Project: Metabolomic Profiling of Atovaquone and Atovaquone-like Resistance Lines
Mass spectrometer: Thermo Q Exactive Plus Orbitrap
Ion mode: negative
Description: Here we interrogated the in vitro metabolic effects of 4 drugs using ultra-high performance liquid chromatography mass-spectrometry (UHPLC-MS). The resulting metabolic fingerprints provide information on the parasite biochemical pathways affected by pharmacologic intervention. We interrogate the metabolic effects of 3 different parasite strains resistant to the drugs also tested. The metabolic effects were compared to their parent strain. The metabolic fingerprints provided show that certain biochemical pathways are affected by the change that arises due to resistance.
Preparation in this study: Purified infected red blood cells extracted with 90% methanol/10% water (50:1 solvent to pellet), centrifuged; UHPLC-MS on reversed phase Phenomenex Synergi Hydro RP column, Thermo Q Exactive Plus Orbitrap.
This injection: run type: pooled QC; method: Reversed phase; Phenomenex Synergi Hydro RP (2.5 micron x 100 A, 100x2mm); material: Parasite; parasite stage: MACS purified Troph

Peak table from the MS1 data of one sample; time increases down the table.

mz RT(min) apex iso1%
325.102 3.16 1.7e5 12
326.017 3.16 1.3e5 -
288.181 3.16 1.2e5 -
156.944 3.16 1.1e5 -
183.005 3.16 9.7e4 -
168.028 3.17 5.3e5 6
244.014 3.17 3.7e5 9
159.939 3.17 3.7e5 7
204.004 3.17 1.3e5 -
201.124 3.18 1.4e5 9
285.963 3.19 3.5e5 -
146.028 3.19 1.8e5 -
353.028 3.19 1.2e5 -
258.978 3.19 9.9e4 -
233.078 3.20 1.0e5 -
114.934 3.21 4.8e5 -
412.133 3.21 3.8e5 17
118.927 3.21 3.1e5 -
146.077 3.21 1.8e5 -
343.024 3.21 1.5e5 11
161.935 3.21 9.4e4 -
129.039 3.22 2.2e5 -
500.081 3.22 1.2e5 -
216.961 3.22 9.8e4 -
337.063 3.23 4.7e5 12
316.084 3.24 6.3e5 17
331.046 3.24 5.6e5 11
478.099 3.24 3.4e5 20
484.116 3.24 2.4e5 18
331.054 3.24 2.4e5 13
347.018 3.24 1.5e5 16
202.981 3.25 1.3e5 -
146.027 3.27 6.6e5 -
100.933 3.27 3.3e5 -
146.020 3.27 1.4e5 -
349.018 3.28 1.5e5 -
146.033 3.29 4.9e5 -
244.022 3.29 4.8e5 -
246.971 3.29 4.4e5 17
146.025 3.29 2.7e5 -
96.969 3.29 2.7e5 -
493.063 3.29 2.3e5 -
146.095 3.29 1.8e5 -
215.960 3.29 1.7e5 -
515.045 3.29 1.5e5 -
184.971 3.29 1.5e5 -
146.296 3.29 1.4e5 -
247.969 3.29 1.2e5 -
149.053 3.29 1.1e5 -
145.795 3.30 2.9e5 -
146.081 3.30 2.1e5 -
734.258 3.30 1.6e5 45
103.059 3.30 1.4e5 -
146.298 3.30 1.2e5 -
146.023 3.31 2.5e5 -
146.070 3.31 1.7e5 -
243.976 3.33 2.0e5 -
246.974 3.33 1.7e5 -
660.731 3.33 1.0e5 -
287.065 3.33 9.3e4 -
587.205 3.34 1.1e5 -
254.116 3.35 4.2e5 9
146.067 3.36 3.0e5 -
146.081 3.36 2.4e5 -
129.019 3.36 1.2e5 -
146.014 3.37 3.5e5 -
88.048 3.37 3.3e5 -
230.080 3.37 2.7e5 -
146.009 3.37 2.1e5 -
227.960 3.37 1.7e5 -
401.169 3.37 1.2e5 -
376.136 3.37 1.0e5 -
146.029 3.38 5.9e5 5
146.077 3.38 3.4e5 -
185.093 3.38 2.6e5 10
459.173 3.39 8.9e4 26
481.155 3.40 2.5e5 -
146.068 3.40 1.9e5 -
146.078 3.41 2.2e5 -
274.104 3.41 1.7e5 15
429.047 3.41 1.4e5 -
561.136 3.41 1.2e5 -
329.008 3.42 4.3e5 9
146.063 3.43 4.8e5 -
96.969 3.44 2.7e5 -
384.141 3.45 1.6e5 20
567.153 3.46 9.3e4 -
194.906 3.46 8.5e4 -
146.064 3.47 3.9e5 -
237.088 3.47 3.6e5 10
118.927 3.47 2.8e5 -
216.961 3.47 1.1e5 -
134.895 3.47 1.0e5 -
161.935 3.47 1.0e5 -
116.921 3.47 9.2e4 -
420.100 3.47 8.7e4 -
314.136 3.49 1.2e5 20
203.067 3.49 9.6e4 -
168.028 3.53 6.1e5 5
353.028 3.53 1.5e5 11
258.978 3.53 1.3e5 -
266.004 3.53 1.3e5 -
285.963 3.54 3.9e5 5
204.004 3.54 1.5e5 -
217.083 3.54 1.4e5 -
244.014 3.56 4.3e5 9
326.017 3.57 1.1e5 -
250.031 3.59 3.0e5 -
404.155 3.64 4.1e5 16
482.098 3.64 1.4e5 21
289.115 3.65 1.6e5 -
103.040 3.73 1.6e5 -
201.025 3.77 2.5e5 11
156.991 3.78 1.7e5 -
373.209 3.78 1.6e5 15
296.136 3.83 1.9e5 13
234.976 3.84 6.2e5 -
232.975 3.84 4.4e5 6
142.020 3.84 3.9e5 -
236.971 3.84 2.6e5 -
198.931 3.84 2.4e5 -
181.010 3.84 2.1e5 -
127.001 3.84 2.0e5 -
203.972 3.84 1.3e5 -
202.987 3.84 1.3e5 -
178.973 3.84 1.2e5 -
305.023 3.84 1.1e5 -
140.012 3.85 1.3e5 -
276.083 3.94 1.9e5 10
223.020 3.98 4.7e5 6
219.077 3.98 1.9e5 -
274.918 3.98 1.3e5 -
299.006 4.00 3.5e5 9
169.048 4.00 1.8e5 -
250.093 4.00 1.3e5 -
263.993 4.07 3.9e5 3
341.146 4.08 5.6e5 14
115.076 4.08 1.4e5 -
312.001 4.13 1.1e5 -
236.015 4.14 2.9e5 7
301.065 4.14 1.0e5 -
219.043 4.15 1.4e5 -
132.014 4.15 8.6e4 -
431.178 4.17 1.2e5 21
132.045 4.17 1.0e5 -
254.116 4.18 1.5e5 -
132.045 4.19 1.6e5 -
132.014 4.19 9.8e4 -
245.970 4.19 8.9e4 -
363.036 4.20 1.1e5 -
322.989 4.21 1.1e5 -
132.014 4.23 2.2e5 -
230.007 4.24 1.7e5 -
236.966 4.24 1.4e5 -
119.017 4.24 1.2e5 -
132.018 4.24 1.2e5 -
447.079 4.24 1.1e5 11
116.007 4.24 1.1e5 -
265.067 4.25 4.5e5 9
436.052 4.25 3.1e5 15
232.955 4.25 1.2e5 20
92.047 4.25 1.1e5 -
441.062 4.25 1.0e5 -
317.979 4.26 4.8e5 -
451.016 4.26 9.6e4 29
134.034 4.27 3.8e5 -
136.037 4.27 1.8e5 -
133.027 4.27 1.7e5 -
270.078 4.27 1.2e5 -
472.998 4.27 1.1e5 -
114.020 4.28 6.4e5 8
271.948 4.29 5.7e5 -
143.976 4.29 5.1e5 -
442.069 4.29 3.1e5 14
303.023 4.29 1.0e5 -
320.987 4.29 1.0e5 13
458.034 4.29 8.7e4 24
132.046 4.30 2.5e5 -
232.955 4.30 1.4e5 -
125.965 4.30 1.2e5 -
132.015 4.31 1.7e5 -
304.984 4.31 1.5e5 -
303.015 4.31 9.2e4 -
309.032 4.35 2.5e5 -
116.921 4.37 9.6e4 -
160.935 4.39 6.5e5 -
229.998 4.39 5.0e5 -
251.989 4.39 1.2e5 -
324.996 4.40 1.1e5 -
247.971 4.41 1.0e5 -
236.015 4.42 3.2e5 8
322.089 4.42 2.9e5 8
344.071 4.42 2.7e5 10
393.108 4.42 2.6e5 14
89.024 4.42 1.8e5 -
312.001 4.42 1.4e5 -
189.989 4.42 1.1e5 -
132.046 4.42 8.7e4 -
366.053 4.42 8.7e4 -
154.014 4.48 1.1e5 -
379.110 4.49 8.7e4 -
288.977 4.52 3.2e5 -
287.020 4.52 1.4e5 -
293.037 4.52 1.1e5 10
127.051 4.52 1.0e5 -
310.959 4.52 9.9e4 13
156.103 4.58 2.7e5 -
231.098 4.59 2.0e5 10
228.062 4.69 2.4e5 9
268.055 4.69 1.8e5 9
345.997 4.69 1.1e5 -
96.970 4.78 4.7e5 -
185.057 4.92 2.7e5 -
360.116 4.96 1.6e5 -
225.049 4.97 1.6e5 9
384.098 5.03 1.2e5 14
255.060 5.22 3.2e5 8
333.003 5.22 1.1e5 -
260.088 5.32 3.3e5 10
605.036 5.39 9.5e4 -
487.100 5.42 1.4e5 17
569.103 5.45 1.9e5 -
250.981 5.48 9.1e4 -
381.009 5.52 8.7e4 -
312.081 5.53 1.2e5 11
299.006 5.60 4.4e5 -
274.918 5.60 1.7e5 -
251.070 5.60 1.2e5 9
223.020 5.61 5.2e5 8
198.931 5.61 2.7e5 -
169.048 5.61 1.8e5 -
305.023 5.61 1.3e5 -
316.979 5.61 9.8e4 -
505.161 5.66 2.2e5 20
272.089 5.71 6.0e5 11
294.071 5.71 8.5e4 12
333.059 5.76 6.3e5 10
218.139 5.77 5.3e5 -
118.927 5.77 3.0e5 -
141.092 5.77 2.4e5 -
148.061 5.77 2.3e5 -
129.092 5.77 1.8e5 -
203.972 5.77 1.8e5 7
183.005 5.77 1.2e5 -
438.236 5.77 1.1e5 -
140.995 5.77 9.3e4 -
207.967 5.78 4.6e5 5
157.123 5.78 4.0e5 10
236.971 5.78 3.0e5 -
247.983 5.78 9.4e4 -
280.020 5.81 1.3e5 -
323.015 5.82 2.5e5 11
340.937 5.83 1.4e5 9
295.141 5.86 1.0e5 14
179.056 5.89 6.0e5 -
232.059 5.93 9.4e4 -
147.045 5.94 3.6e5 10
118.927 5.94 2.5e5 -
328.078 5.94 1.6e5 -
256.119 5.94 1.2e5 12
165.069 5.94 8.7e4 14
260.059 5.95 5.4e5 9
329.151 5.95 2.7e5 19
632.114 5.95 1.1e5 23
337.025 5.95 1.0e5 -
351.132 5.96 5.3e5 20
322.061 5.96 3.6e5 15
303.989 5.96 2.5e5 9
425.081 5.97 6.3e5 13
222.030 5.97 1.6e5 -
382.112 5.97 1.0e5 17
262.048 5.97 9.3e4 -
272.054 5.98 4.0e5 9
274.104 5.98 3.2e5 -
467.035 6.01 4.9e5 11
544.978 6.01 2.2e5 19
307.983 6.01 9.2e4 -
201.957 6.02 3.0e5 -
294.976 6.02 1.9e5 7
165.040 6.02 1.1e5 -
277.054 6.07 2.3e5 -
543.021 6.09 8.8e4 -
167.997 6.12 1.0e5 -
105.019 6.13 2.2e5 -
487.252 6.13 9.7e4 22
152.064 6.20 1.2e5 -
149.045 6.20 1.1e5 -
269.075 6.21 1.5e5 8
349.076 6.27 2.3e5 12
116.921 6.31 1.1e5 -
119.035 6.32 1.6e5 -
116.972 6.32 1.0e5 -
143.107 6.34 2.0e5 -
116.921 6.34 9.1e4 -
176.093 6.34 8.6e4 -
116.921 6.41 1.0e5 -
156.944 6.42 1.3e5 -
116.921 6.45 1.1e5 -
305.023 6.48 8.9e4 -
202.987 6.50 1.8e5 -
119.035 6.50 1.6e5 -
233.964 6.50 9.6e4 -
119.035 6.56 1.3e5 -
241.012 6.57 1.0e5 -
291.989 6.58 6.1e5 8
263.993 6.58 5.4e5 -
142.020 6.58 4.3e5 -
282.084 6.58 3.8e5 10
201.025 6.58 1.4e5 -
251.974 6.58 1.3e5 -
221.983 6.58 1.2e5 -
174.113 6.58 1.0e5 -
209.963 6.58 9.7e4 -
192.958 6.58 9.4e4 -
220.996 6.58 8.5e4 -
127.001 6.59 2.4e5 -
101.024 6.62 1.1e5 -
269.075 6.66 3.5e5 11
158.118 6.67 3.6e5 9
135.045 6.67 1.5e5 -
116.921 6.68 1.4e5 -
347.019 6.68 1.2e5 -
367.052 6.69 1.6e5 -
154.928 6.69 1.3e5 -
236.887 6.69 1.3e5 -
260.975 6.70 1.6e5 -
164.957 6.70 1.0e5 -
210.910 6.73 1.3e5 -
316.853 6.73 1.2e5 -
298.931 6.73 1.2e5 -
254.959 6.74 6.2e5 -
336.887 6.74 1.4e5 -
241.928 6.74 1.1e5 -
194.900 6.74 1.1e5 12
194.906 6.74 1.0e5 -
292.915 6.75 3.0e5 -
434.864 6.75 9.1e4 -
216.853 6.75 6.2e5 -
258.864 6.75 1.1e5 -
159.939 6.76 6.5e5 -
269.923 6.76 4.8e5 -
96.959 6.76 1.8e5 -
134.895 6.76 1.2e5 -
532.840 6.76 1.0e5 -
198.918 6.77 2.2e5 -
330.870 6.77 2.0e5 -
296.820 6.77 2.0e5 21
212.910 6.77 1.7e5 -
200.859 6.77 1.5e5 -
428.847 6.77 1.5e5 -
247.858 6.77 9.6e4 -
308.887 6.77 8.5e4 -
158.925 6.78 1.2e5 -
510.858 6.80 5.8e5 -
96.959 6.80 1.5e5 -
443.811 6.80 9.8e4 -
96.952 6.80 8.8e4 -
526.823 6.81 1.6e5 -
214.905 6.81 9.9e4 -
161.936 6.82 2.0e5 -
217.854 6.82 1.8e5 -
96.981 6.82 1.4e5 -
307.879 6.82 1.3e5 -
135.030 6.82 1.2e5 -
392.849 6.82 1.0e5 -
214.859 6.82 9.0e4 -
96.960 6.83 4.0e5 -
194.901 6.83 3.0e5 -
194.918 6.83 2.0e5 -
96.952 6.83 1.6e5 -
134.047 6.83 8.8e4 -
383.114 6.84 6.7e5 15
230.869 6.84 2.9e5 -
579.068 6.84 2.8e5 15
158.941 6.84 9.4e4 -
190.965 6.85 4.2e5 -
294.871 6.85 3.7e5 -
162.931 6.85 2.9e5 -
158.925 6.85 2.9e5 -
139.980 6.85 2.9e5 -
677.045 6.85 2.0e5 22
96.986 6.85 1.9e5 -
96.953 6.85 1.3e5 -
775.021 6.85 1.2e5 21
96.988 6.85 1.2e5 -
121.031 6.85 9.1e4 -
96.980 6.86 3.4e5 -
238.913 6.86 9.1e4 -
96.952 6.87 1.6e5 -
96.960 6.88 6.1e5 -
96.975 6.88 5.9e5 -
194.900 6.88 3.1e5 -
194.919 6.88 3.1e5 -
96.979 6.89 5.9e5 -
114.934 6.89 5.4e5 -
608.835 6.89 3.6e5 -
96.977 6.89 2.4e5 -
116.921 6.89 2.3e5 -
639.765 6.89 1.7e5 -
96.952 6.89 1.7e5 -
